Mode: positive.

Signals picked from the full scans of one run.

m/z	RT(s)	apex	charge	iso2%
102.092	439	2.2e1	-	-
111.518	439	1.4e1	-	-
130.969	440	5.0e1	-	-
115.966	441	1.7e1	-	-
100.507	442	1.4e1	-	-
331.088	442	1.2e1	-	-
127.041	442	1.2e1	-	-
102.015	442	1.1e1	-	-
111.987	444	1.6e1	-	-
111.983	445	2.2e1	-	-
396.223	445	2.0e1	-	-
139.993	445	1.4e1	-	-
154.998	445	4.5e1	-	-
1463.926	446	1.4e1	-	-
110.019	447	2.4e1	-	-
158.004	447	1.6e1	-	-
238.071	449	3.9e1	-	-
211.135	450	2.2e1	-	-
201.014	450	2.1e1	-	-
147.118	450	6.2e1	-	-
324.094	450	2.2e1	-	-
285.072	451	2.2e1	-	-
114.973	451	1.1e1	-	-
158.008	452	1.4e1	-	-
323.091	453	3.1e1	-	-
186.962	453	3.0e1	-	-
1097.560	453	3.0e1	-	-
177.131	454	5.5e1	-	-
720.422	454	3.3e1	-	-
426.186	454	3.0e1	-	-
297.245	454	2.0e1	-	-
1045.665	454	1.7e1	-	-
685.453	454	5.6e1	-	-
712.410	454	3.1e1	-	-
143.962	454	1.6e1	-	-
121.103	454	1.0e1	-	-
376.312	455	4.1e1	-	-
683.467	455	3.7e1	-	-
389.163	455	2.9e1	-	-
508.379	455	2.1e1	-	-
699.442	455	1.8e1	-	-
354.243	455	5.7e1	-	-
159.122	455	5.3e1	-	-
389.175	455	3.3e1	-	-
1100.570	455	2.8e1	-	-
607.461	455	2.3e1	-	-
625.479	455	2.1e1	-	-
107.090	455	1.2e1	-	-
267.070	456	5.7e1	-	-
1098.556	456	3.2e1	-	-
369.209	456	2.7e1	-	-
171.108	456	2.3e1	-	-
768.333	456	1.5e1	-	-
589.445	456	1.2e1	-	-
185.985	457	1.1e1	-	-
130.967	457	3.3e1	-	-
201.010	458	1.9e1	-	-
481.329	458	1.2e1	-	-
603.326	459	3.6e1	-	-
167.145	459	3.1e1	-	-
133.104	459	5.8e1	1	-
135.120	459	5.0e1	-	-
596.323	459	2.2e1	-	-
155.107	459	1.3e1	-	-
137.135	460	5.1e1	-	-
109.104	460	1.4e1	-	-
268.081	460	4.5e1	-	-
198.163	460	3.4e1	-	-
215.169	460	2.0e1	-	-
273.085	461	6.1e1	1	-
487.241	461	6.0e1	-	-
141.095	461	1.3e1	-	-
111.081	461	1.1e1	-	-
749.301	461	5.2e1	-	-
237.151	461	3.8e1	-	-
121.104	461	3.8e1	-	-
105.072	461	3.3e1	-	-
143.966	461	1.3e1	-	-
750.315	462	4.4e1	-	-
123.084	462	1.4e1	-	-
489.233	462	1.2e1	-	-
453.286	462	6.2e1	-	-
309.114	462	1.6e1	-	-
753.334	462	1.4e1	-	-
310.096	464	1.9e1	-	-
566.314	464	1.7e1	-	-
186.959	466	3.2e1	-	-
102.092	466	2.2e1	-	-
201.016	468	2.3e1	-	-
112.960	468	1.1e1	-	-
241.889	468	1.4e1	-	-
112.020	469	3.0e1	-	-
158.009	469	1.7e1	-	-
111.985	470	2.6e1	-	-
139.995	470	1.5e1	-	-
112.017	471	4.1e1	-	-
110.022	471	3.1e1	-	-
169.980	471	2.0e1	-	-
171.997	471	1.4e1	-	-
186.960	472	2.7e1	-	-
680.276	473	3.2e1	-	-
683.262	473	1.3e1	-	-
576.214	474	1.9e1	1	-
602.358	474	6.2e1	1	-
607.305	474	5.5e1	-	-
620.237	474	1.7e1	-	-
505.285	475	3.7e1	-	-
115.968	475	2.0e1	-	-
529.289	475	1.7e1	-	-
273.227	475	1.5e1	-	-
293.217	475	1.2e1	-	-
532.303	475	3.9e1	-	-
284.252	475	1.5e1	-	-
158.006	476	2.0e1	-	-
617.235	476	1.5e1	-	-
283.245	476	4.6e1	-	-
640.250	476	2.9e1	-	-
299.242	476	2.8e1	-	-
684.269	476	1.9e1	-	-
311.123	476	1.2e1	-	-
547.305	477	3.6e1	-	-
513.282	477	3.0e1	-	-
312.122	477	2.3e1	-	-
566.304	477	1.6e1	-	-
608.315	477	1.5e1	-	-
112.516	477	1.1e1	-	-
637.232	477	1.5e1	-	-
186.963	478	4.7e1	-	-
681.258	480	1.5e1	-	-
102.097	480	1.3e1	-	-
112.960	481	1.3e1	-	-
130.970	481	5.0e1	-	-
155.001	482	3.7e1	-	-
171.998	483	1.2e1	-	-
182.989	484	2.8e1	-	-
115.963	484	2.0e1	-	-
100.510	485	2.3e1	-	-
158.008	486	2.0e1	-	-
159.974	486	1.6e1	-	-
139.991	486	2.3e1	-	-
111.979	486	1.6e1	-	-
201.013	487	2.2e1	-	-
149.031	487	2.2e1	-	-
184.992	487	1.2e1	-	-
130.009	487	1.1e1	-	-
159.969	488	1.2e1	-	-
128.954	488	5.0e1	-	-
185.986	489	1.3e1	-	-
143.962	489	1.9e1	-	-
158.003	490	1.7e1	-	-
241.892	491	2.6e1	-	-
110.020	491	3.4e1	-	-
139.970	494	1.3e1	-	-
186.964	495	3.7e1	-	-
169.986	495	1.4e1	-	-
128.955	497	4.2e1	-	-
182.985	497	2.8e1	-	-
143.965	497	2.3e1	-	-
185.990	497	1.6e1	-	-
130.970	497	5.4e1	-	-
111.987	497	1.9e1	-	-
467.277	497	1.8e1	-	-
228.203	498	4.9e1	-	-
241.887	499	2.1e1	-	-
115.966	500	2.3e1	-	-
228.200	500	4.1e1	-	-
115.968	501	2.3e1	-	-
128.955	502	4.0e1	-	-
102.095	502	2.1e1	-	-
169.986	502	1.3e1	-	-
201.012	504	2.9e1	-	-
600.351	504	1.9e1	-	-
112.962	504	1.5e1	-	-
186.961	505	3.7e1	-	-
102.092	506	2.2e1	-	-
111.520	506	1.5e1	-	-
223.068	507	2.6e1	-	-
155.002	508	3.5e1	-	-
117.962	508	1.2e1	-	-
113.018	508	1.1e1	-	-
112.016	509	4.8e1	-	-
265.112	510	2.0e1	-	-
112.965	510	2.0e1	-	-
184.990	510	1.8e1	-	-
139.989	511	2.6e1	-	-
158.008	511	1.6e1	-	-
140.998	511	1.1e1	-	-
112.517	512	1.1e1	-	-
142.968	513	1.3e1	-	-
114.971	516	1.0e1	-	-
112.520	517	1.1e1	-	-
201.012	518	2.4e1	-	-
184.991	518	1.7e1	-	-
171.999	518	1.2e1	-	-
130.011	519	1.1e1	-	-
185.988	519	1.8e1	-	-
265.112	520	1.9e1	-	-
111.521	520	2.3e1	-	-
155.001	521	3.8e1	-	-
182.984	521	3.1e1	-	-
